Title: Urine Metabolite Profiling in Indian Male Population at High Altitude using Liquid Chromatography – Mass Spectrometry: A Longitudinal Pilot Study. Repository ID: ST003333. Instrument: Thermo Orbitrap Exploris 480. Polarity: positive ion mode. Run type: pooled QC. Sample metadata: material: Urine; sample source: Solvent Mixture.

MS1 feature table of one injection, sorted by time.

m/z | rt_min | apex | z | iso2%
261.091 | 4.46 | 3.6e6 | - | -
182.058 | 4.46 | 2.4e6 | - | -
268.118 | 4.47 | 6.3e6 | 1 | -
197.092 | 4.47 | 5.9e6 | - | -
307.127 | 4.47 | 4.1e6 | - | -
239.149 | 4.47 | 3.9e6 | - | -
269.150 | 4.47 | 3.6e6 | - | -
315.155 | 4.47 | 2.9e6 | - | -
297.145 | 4.47 | 2.4e6 | - | -
141.055 | 4.47 | 2.4e6 | - | -
474.174 | 4.49 | 1.6e7 | 1 | -
114.091 | 4.49 | 9.7e6 | - | -
216.123 | 4.49 | 8.5e6 | - | -
197.129 | 4.49 | 7.4e6 | - | -
164.038 | 4.49 | 6.3e6 | - | -
165.055 | 4.49 | 6.1e6 | - | -
151.076 | 4.49 | 5.6e6 | - | -
280.049 | 4.49 | 4.8e6 | - | -
311.161 | 4.49 | 4.5e6 | - | -
113.060 | 4.49 | 4.3e6 | - | -
118.086 | 4.49 | 4.1e6 | - | -
142.086 | 4.49 | 3.3e6 | - | -
1137.377 | 4.49 | 3.3e6 | - | -
234.080 | 4.49 | 2.7e6 | - | -
198.113 | 4.49 | 2.6e6 | - | -
362.145 | 4.49 | 2.6e6 | - | -
341.081 | 4.49 | 2.3e6 | - | -
243.123 | 4.49 | 2.2e6 | - | -
122.027 | 4.49 | 2.0e6 | - | -
302.160 | 4.51 | 1.2e7 | 1 | -
192.106 | 4.51 | 8.6e6 | - | -
394.135 | 4.51 | 5.2e6 | - | -
383.218 | 4.51 | 4.0e6 | - | -
128.107 | 4.51 | 3.9e6 | - | -
348.177 | 4.51 | 3.9e6 | - | -
376.124 | 4.51 | 3.2e6 | - | -
200.092 | 4.51 | 3.1e6 | - | -
281.106 | 4.51 | 2.4e6 | - | -
321.181 | 4.51 | 2.3e6 | - | -
260.113 | 4.51 | 2.2e6 | - | -
202.054 | 4.51 | 2.1e6 | - | -
444.209 | 4.51 | 2.1e6 | - | -
458.189 | 4.51 | 2.0e6 | - | -
203.092 | 4.52 | 1.8e7 | - | -
253.129 | 4.52 | 1.0e7 | - | -
298.186 | 4.52 | 8.0e6 | - | -
276.054 | 4.52 | 5.3e6 | - | -
275.110 | 4.52 | 4.5e6 | - | -
244.155 | 4.52 | 4.4e6 | - | -
156.113 | 4.52 | 3.9e6 | - | -
338.088 | 4.52 | 3.5e6 | - | -
253.116 | 4.52 | 3.2e6 | - | -
129.066 | 4.52 | 3.2e6 | - | -
147.077 | 4.52 | 3.0e6 | - | -
270.155 | 4.52 | 2.9e6 | - | -
387.188 | 4.52 | 2.4e6 | - | -
189.124 | 4.52 | 2.2e6 | - | -
288.181 | 4.54 | 1.4e7 | 1 | -
274.165 | 4.54 | 6.6e6 | - | -
294.101 | 4.54 | 6.4e6 | 1 | -
395.095 | 4.54 | 5.3e6 | - | -
609.779 | 4.54 | 4.6e6 | 2 | -
132.102 | 4.54 | 4.2e6 | - | -
348.070 | 4.54 | 4.0e6 | - | -
208.145 | 4.54 | 3.9e6 | - | -
243.171 | 4.54 | 3.6e6 | - | -
192.069 | 4.54 | 2.9e6 | - | -
244.118 | 4.54 | 2.4e6 | - | -
227.139 | 4.54 | 2.2e6 | - | -
229.155 | 4.55 | 1.9e7 | 1 | -
326.088 | 4.55 | 1.4e7 | - | -
150.055 | 4.55 | 1.1e7 | - | -
226.071 | 4.55 | 1.1e7 | - | -
132.045 | 4.55 | 9.5e6 | - | -
318.166 | 4.55 | 8.6e6 | 1 | -
435.225 | 4.55 | 4.0e6 | - | -
316.176 | 4.55 | 4.0e6 | - | -
343.114 | 4.55 | 2.9e6 | - | -
290.197 | 4.55 | 2.8e6 | - | -
366.130 | 4.55 | 2.2e6 | - | -
238.108 | 4.55 | 2.1e6 | - | -
170.060 | 4.57 | 1.7e7 | 1 | 7
561.277 | 4.57 | 6.3e6 | - | -
581.235 | 4.57 | 5.5e6 | - | -
553.194 | 4.57 | 4.7e6 | - | -
234.134 | 4.57 | 3.8e6 | - | -
286.165 | 4.57 | 3.0e6 | - | -
498.191 | 4.57 | 2.3e6 | - | -
576.183 | 4.59 | 1.3e7 | 1 | 46
265.119 | 4.59 | 1.2e7 | 1 | -
111.044 | 4.59 | 1.2e7 | - | -
144.081 | 4.59 | 1.1e7 | 1 | -
118.065 | 4.59 | 1.1e7 | - | -
414.199 | 4.59 | 9.4e6 | - | -
302.137 | 4.59 | 5.0e6 | - | -
196.061 | 4.59 | 4.4e6 | - | -
409.188 | 4.59 | 4.3e6 | - | -
160.076 | 4.59 | 4.2e6 | - | -
132.081 | 4.59 | 3.4e6 | - | -
130.065 | 4.59 | 3.2e6 | - | -
529.287 | 4.59 | 2.7e6 | - | -
143.073 | 4.59 | 2.6e6 | - | -
567.256 | 4.59 | 2.3e6 | - | -
249.109 | 4.59 | 2.2e6 | - | -
227.032 | 4.59 | 2.1e6 | - | -
481.219 | 4.59 | 2.0e6 | - | -
284.113 | 4.60 | 1.7e7 | 1 | -
171.065 | 4.60 | 1.7e7 | 1 | -
601.272 | 4.60 | 1.6e7 | 1 | -
560.188 | 4.60 | 1.4e7 | - | -
338.135 | 4.60 | 5.5e6 | - | -
171.056 | 4.60 | 4.5e6 | - | -
289.090 | 4.60 | 3.4e6 | - | -
135.044 | 4.60 | 3.2e6 | - | -
339.096 | 4.60 | 3.1e6 | - | -
153.055 | 4.60 | 2.9e6 | - | -
226.371 | 4.60 | 2.5e6 | - | -
266.103 | 4.60 | 2.4e6 | - | -
256.118 | 4.60 | 2.2e6 | - | -
361.143 | 4.60 | 2.1e6 | - | -
290.160 | 4.62 | 9.2e6 | - | -
416.131 | 4.62 | 5.6e6 | - | -
216.123 | 4.62 | 5.0e6 | - | -
491.251 | 4.62 | 4.9e6 | - | -
173.081 | 4.62 | 4.8e6 | - | -
152.034 | 4.62 | 3.2e6 | - | -
434.123 | 4.62 | 3.0e6 | - | -
373.125 | 4.62 | 2.9e6 | - | -
428.192 | 4.62 | 2.8e6 | - | -
395.157 | 4.62 | 2.4e6 | - | -
290.070 | 4.62 | 2.0e6 | - | -
326.038 | 4.64 | 1.7e7 | - | -
208.145 | 4.64 | 6.4e6 | - | -
298.165 | 4.64 | 5.2e6 | - | -
168.066 | 4.64 | 4.7e6 | - | -
222.160 | 4.64 | 3.0e6 | - | -
262.165 | 4.64 | 2.7e6 | - | -
162.055 | 4.64 | 2.7e6 | - | -
198.059 | 4.64 | 2.5e6 | - | -
362.139 | 4.64 | 2.3e6 | - | -
359.128 | 4.64 | 2.2e6 | - | -
385.114 | 4.64 | 2.1e6 | - | -
243.134 | 4.64 | 2.1e6 | - | -
255.207 | 4.65 | 1.9e7 | 1 | -
376.125 | 4.65 | 1.5e7 | 1 | -
332.182 | 4.65 | 1.2e7 | 1 | -
269.150 | 4.65 | 1.2e7 | 1 | -
231.134 | 4.65 | 1.1e7 | - | -
419.130 | 4.65 | 7.8e6 | - | -
309.143 | 4.65 | 7.7e6 | - | -
224.092 | 4.65 | 6.9e6 | - | -
237.124 | 4.65 | 5.2e6 | - | -
137.060 | 4.65 | 3.6e6 | - | -
181.086 | 4.65 | 3.1e6 | - | -
182.081 | 4.65 | 3.0e6 | - | -
209.081 | 4.65 | 3.0e6 | - | -
261.218 | 4.65 | 2.9e6 | - | -
270.134 | 4.65 | 2.7e6 | - | -
402.140 | 4.65 | 2.7e6 | - | -
128.107 | 4.65 | 2.6e6 | - | -
192.106 | 4.67 | 7.6e6 | - | -
531.135 | 4.67 | 7.0e6 | 1 | -
174.055 | 4.67 | 6.4e6 | - | -
251.139 | 4.67 | 5.5e6 | - | -
411.213 | 4.67 | 3.9e6 | 1 | -
404.156 | 4.67 | 3.0e6 | - | -
260.059 | 4.67 | 2.5e6 | - | -
272.107 | 4.67 | 2.4e6 | - | -
300.192 | 4.67 | 2.1e6 | - | -
393.224 | 4.68 | 1.9e7 | 1 | -
254.103 | 4.68 | 1.4e7 | 1 | -
231.171 | 4.68 | 1.3e7 | - | -
276.181 | 4.68 | 1.3e7 | 1 | -
236.095 | 4.68 | 8.3e6 | - | -
447.217 | 4.68 | 6.3e6 | 1 | -
293.114 | 4.68 | 5.9e6 | - | -
302.160 | 4.68 | 5.0e6 | - | -
243.171 | 4.68 | 3.8e6 | - | -
299.161 | 4.68 | 2.7e6 | - | -
288.054 | 4.68 | 2.4e6 | - | -
295.202 | 4.68 | 2.2e6 | - | -
292.122 | 4.70 | 1.2e7 | 1 | -
172.097 | 4.70 | 8.9e6 | - | -
154.087 | 4.70 | 8.8e6 | - | -
376.172 | 4.70 | 6.3e6 | - | -
209.129 | 4.70 | 5.5e6 | 1 | -
183.102 | 4.70 | 4.2e6 | - | -
197.165 | 4.70 | 2.7e6 | - | -
235.108 | 4.70 | 2.7e6 | - | -
201.112 | 4.70 | 2.6e6 | - | -
750.174 | 4.72 | 8.5e6 | 1 | -
233.085 | 4.72 | 7.0e6 | - | -
191.107 | 4.72 | 6.0e6 | - | -
240.123 | 4.72 | 5.9e6 | - | -
165.091 | 4.72 | 5.2e6 | - | -
215.092 | 4.72 | 4.5e6 | - | -
245.150 | 4.72 | 4.4e6 | - | -
234.134 | 4.72 | 3.5e6 | - | -
368.146 | 4.72 | 3.2e6 | - | -
183.113 | 4.72 | 3.2e6 | - | -
